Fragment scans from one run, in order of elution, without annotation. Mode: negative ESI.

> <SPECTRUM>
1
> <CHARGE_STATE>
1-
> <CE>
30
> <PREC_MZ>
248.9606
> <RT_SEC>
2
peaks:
> 92.9199 26
> 107.8637 9
> 112.9855 100
> 136.9098 51
> 203.9242 9
> 211.1741 9

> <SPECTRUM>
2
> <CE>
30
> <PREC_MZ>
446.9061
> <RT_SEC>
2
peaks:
> 115.9941 9
> 174.9561 100
> 192.1676 9
> 196.9652 10
> 210.7627 9
> 213.9645 9
> 242.9429 11
> 289.9995 10
> 300.0465 9
> 361.1357 11

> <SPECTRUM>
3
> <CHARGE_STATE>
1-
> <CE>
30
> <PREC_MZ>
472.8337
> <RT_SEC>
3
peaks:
> 102.9487 15
> 146.9385 100
> 190.9285 58

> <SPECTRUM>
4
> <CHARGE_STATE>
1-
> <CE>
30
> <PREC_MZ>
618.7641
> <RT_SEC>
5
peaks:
> 76.9289 4
> 102.9487 9
> 146.9386 100
> 190.9285 84
> 241.1318 6
> 259.9847 5
> 316.8094 5
> 381.6871 6
> 491.5096 5
> 533.3804 6

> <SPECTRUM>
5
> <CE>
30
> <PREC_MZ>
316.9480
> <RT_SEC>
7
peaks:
> 92.9198 17
> 112.9856 100
> 126.8810 51
> 126.9050 5
> 136.9098 48
> 170.8710 9
> 207.7658 4
> 293.9149 4
> 308.3401 4

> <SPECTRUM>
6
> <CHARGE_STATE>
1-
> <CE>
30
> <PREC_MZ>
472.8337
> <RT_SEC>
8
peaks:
> 102.9488 15
> 146.9386 100
> 190.9285 68

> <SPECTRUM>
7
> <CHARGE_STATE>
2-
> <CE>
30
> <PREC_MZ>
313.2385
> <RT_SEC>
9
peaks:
> 75.0087 17
> 102.3864 6
> 110.9841 6
> 126.9050 63
> 129.0918 10
> 153.7802 7
> 161.9062 7
> 170.7569 7
> 172.5610 7
> 173.4826 15
> 173.4921 30
> 183.1389 8
> 197.3745 6
> 201.1138 15
> 253.9352 6
> 255.2336 13
> 277.2176 10
> 295.2293 12
> 313.2386 100
> 392.5388 7
> 600.3008 6

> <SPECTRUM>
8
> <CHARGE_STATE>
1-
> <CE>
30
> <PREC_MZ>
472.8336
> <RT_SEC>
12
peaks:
> 102.9485 17
> 104.9592 4
> 121.9939 5
> 132.1028 4
> 146.9386 100
> 174.9560 4
> 190.9285 54
> 251.7980 5
> 260.3192 5
> 273.9645 4

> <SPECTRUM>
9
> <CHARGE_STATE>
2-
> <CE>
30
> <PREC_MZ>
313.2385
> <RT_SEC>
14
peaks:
> 75.0085 16
> 82.9245 6
> 84.5041 6
> 87.0681 7
> 92.2899 6
> 94.5193 7
> 125.4471 6
> 126.9051 60
> 148.4371 8
> 165.8066 7
> 173.4903 19
> 176.9005 11
> 183.1385 9
> 201.1135 11
> 216.0371 6
> 234.3459 7
> 255.2331 21
> 295.2273 8
> 313.2386 100
> 407.6982 7
> 607.2998 7

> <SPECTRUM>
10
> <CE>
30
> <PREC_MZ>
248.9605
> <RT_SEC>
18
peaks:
> 92.9200 7
> 112.9856 100
> 124.0085 5
> 136.9096 13
> 180.9127 5
> 226.0378 5

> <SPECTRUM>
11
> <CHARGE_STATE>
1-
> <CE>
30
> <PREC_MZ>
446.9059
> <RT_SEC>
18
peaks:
> 146.9609 7
> 174.9560 100
> 242.9441 10

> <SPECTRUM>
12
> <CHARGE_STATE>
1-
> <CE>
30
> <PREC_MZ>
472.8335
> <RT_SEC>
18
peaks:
> 102.9485 25
> 146.9386 100
> 148.8109 29
> 148.8176 34
> 148.8243 30
> 148.8315 88
> 148.8391 39
> 148.8457 41
> 148.8528 29
> 148.8595 16
> 148.8661 20
> 148.8858 15
> 153.0021 13
> 190.9284 82
> 341.9189 14
> 360.1614 14
> 400.3853 13
> 418.8654 15
> 418.9011 14
> 457.3246 14

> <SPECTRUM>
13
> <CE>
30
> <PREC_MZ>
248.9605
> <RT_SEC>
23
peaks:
> 92.9197 7
> 112.9855 100
> 136.9098 9
> 156.8307 5

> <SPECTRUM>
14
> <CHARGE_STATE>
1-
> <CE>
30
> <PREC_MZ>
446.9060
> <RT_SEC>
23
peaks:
> 146.9611 4
> 174.9561 100
> 242.9435 5

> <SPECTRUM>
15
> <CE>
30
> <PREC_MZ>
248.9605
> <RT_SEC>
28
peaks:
> 77.9377 5
> 112.9856 100
> 136.9096 7
> 142.4427 4
> 170.7660 4
> 173.4857 21

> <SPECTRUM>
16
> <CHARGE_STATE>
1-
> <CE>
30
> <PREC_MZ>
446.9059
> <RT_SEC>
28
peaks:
> 146.9609 5
> 174.9560 100
> 242.9438 7

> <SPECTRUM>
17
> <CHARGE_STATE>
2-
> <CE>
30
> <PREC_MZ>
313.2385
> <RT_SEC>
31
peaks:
> 75.0086 16
> 75.1628 7
> 95.1865 7
> 116.2633 7
> 126.9052 30
> 171.1030 9
> 173.4890 29
> 176.9013 7
> 183.1389 12
> 201.1132 19
> 255.2336 15
> 287.0504 8
> 295.2289 9
> 313.2386 100
> 363.7762 8
> 511.9669 8
> 523.4630 8

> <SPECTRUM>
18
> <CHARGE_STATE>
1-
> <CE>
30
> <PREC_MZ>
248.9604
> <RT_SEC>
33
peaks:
> 114.9494 46
> 122.8404 16
> 123.0450 25
> 151.0401 100
> 158.0298 18
> 169.0508 17
> 195.7662 17
> 230.2306 17

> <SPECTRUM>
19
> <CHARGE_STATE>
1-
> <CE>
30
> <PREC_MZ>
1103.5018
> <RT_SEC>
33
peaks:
> 134.0518 17
> 148.8341 100
> 515.3972 18
> 654.4647 18
> 1043.7169 21

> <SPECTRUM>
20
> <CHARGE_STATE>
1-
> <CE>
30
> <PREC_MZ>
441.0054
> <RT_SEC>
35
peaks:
> 126.9046 100

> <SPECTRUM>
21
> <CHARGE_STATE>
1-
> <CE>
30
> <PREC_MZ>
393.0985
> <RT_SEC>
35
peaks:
> 78.9188 38
> 78.9589 100
> 90.9161 4
> 96.9693 18
> 112.9851 16
> 120.8803 5
> 126.9050 81
> 167.0349 6
> 168.0378 8
> 241.0119 27
> 318.3823 5
> 356.2444 5

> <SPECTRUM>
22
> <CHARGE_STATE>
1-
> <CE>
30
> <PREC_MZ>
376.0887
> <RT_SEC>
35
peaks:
> 112.9857 4
> 126.9050 100
> 248.0779 4

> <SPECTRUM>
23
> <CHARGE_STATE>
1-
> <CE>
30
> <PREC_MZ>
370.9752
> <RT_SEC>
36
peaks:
> 126.9050 100

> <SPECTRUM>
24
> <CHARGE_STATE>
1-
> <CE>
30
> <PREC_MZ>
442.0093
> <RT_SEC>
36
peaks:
> 126.9050 100
> 128.0353 14

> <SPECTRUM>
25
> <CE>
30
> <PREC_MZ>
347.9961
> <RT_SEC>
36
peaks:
> 112.9855 5
> 126.9050 100

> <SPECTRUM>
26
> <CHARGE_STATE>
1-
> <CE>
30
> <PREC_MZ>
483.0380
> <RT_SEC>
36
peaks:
> 126.9050 100

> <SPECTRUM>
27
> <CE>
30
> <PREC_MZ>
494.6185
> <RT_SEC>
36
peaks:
> 91.1250 4
> 126.9050 94
> 146.0256 5
> 163.0395 5
> 180.0666 100
> 223.1291 4
> 288.1883 5
> 308.3643 5
> 315.0034 5
> 342.0111 5

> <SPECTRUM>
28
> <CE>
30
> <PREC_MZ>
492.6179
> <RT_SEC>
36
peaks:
> 112.9853 9
> 115.0499 11
> 126.9049 100
> 166.0342 9
> 167.0348 25
> 168.0377 12
> 170.9098 10
> 178.0719 13
> 213.1423 8
> 288.0774 9
> 438.0918 10
> 462.2078 16

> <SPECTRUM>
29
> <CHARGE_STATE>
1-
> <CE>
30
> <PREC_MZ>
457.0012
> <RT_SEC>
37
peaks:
> 126.9050 100

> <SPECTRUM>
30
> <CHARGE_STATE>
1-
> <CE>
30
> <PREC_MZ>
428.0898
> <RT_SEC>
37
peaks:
> 112.9852 100
> 113.9888 15

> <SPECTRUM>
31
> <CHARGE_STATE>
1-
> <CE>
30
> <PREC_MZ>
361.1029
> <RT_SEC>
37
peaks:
> 104.0352 5
> 112.9855 22
> 117.0193 26
> 126.9050 94
> 151.0400 100
> 152.0434 40
> 153.0444 36
> 187.1087 4
> 199.1091 8

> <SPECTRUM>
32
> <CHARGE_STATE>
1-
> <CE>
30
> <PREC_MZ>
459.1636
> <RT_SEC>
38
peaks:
> 127.0513 19
> 128.0353 4
> 145.0618 100

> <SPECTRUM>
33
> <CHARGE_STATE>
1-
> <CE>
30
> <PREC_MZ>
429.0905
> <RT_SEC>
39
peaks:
> 112.9855 100
> 113.9889 11
> 114.0560 9
> 114.9897 14

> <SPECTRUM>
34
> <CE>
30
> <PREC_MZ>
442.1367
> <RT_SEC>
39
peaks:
> 126.9050 66
> 128.0353 100

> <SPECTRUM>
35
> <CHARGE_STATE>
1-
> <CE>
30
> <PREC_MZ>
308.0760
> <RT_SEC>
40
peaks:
> 89.0242 5
> 112.9855 100
> 128.0353 17
> 236.1152 5

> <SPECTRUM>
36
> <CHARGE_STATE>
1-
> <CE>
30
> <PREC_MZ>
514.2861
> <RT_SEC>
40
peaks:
> 112.9854 2
> 126.9049 1
> 130.0873 1
> 145.0616 1
> 167.0350 1
> 200.0929 17
> 470.2986 1
> 514.2846 100

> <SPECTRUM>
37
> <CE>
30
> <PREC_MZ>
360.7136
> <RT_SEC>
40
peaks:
> 151.0400 96
> 152.0434 100
> 360.7151 7

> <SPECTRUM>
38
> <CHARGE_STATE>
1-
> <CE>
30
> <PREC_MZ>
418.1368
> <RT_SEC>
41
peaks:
> 104.0353 100

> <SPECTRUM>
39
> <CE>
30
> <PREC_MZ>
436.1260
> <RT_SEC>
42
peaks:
> 122.0246 100

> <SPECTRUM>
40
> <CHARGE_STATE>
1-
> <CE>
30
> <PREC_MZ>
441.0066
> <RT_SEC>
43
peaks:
> 126.9050 100

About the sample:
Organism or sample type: Helicoverpa armigera
Acquired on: Thermo Fusion Tribrid Orbitrap
Sample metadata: material: whole larvae; medium: artificial diet; time: late response (48 h); treatment: artificial diet with rCanPI-7 protease inhibitor; method: negative mode; chromatography: Reversed phase; ACQUITY UPLC HSS T3 (100 x 2.1mm,1.8um)
Title: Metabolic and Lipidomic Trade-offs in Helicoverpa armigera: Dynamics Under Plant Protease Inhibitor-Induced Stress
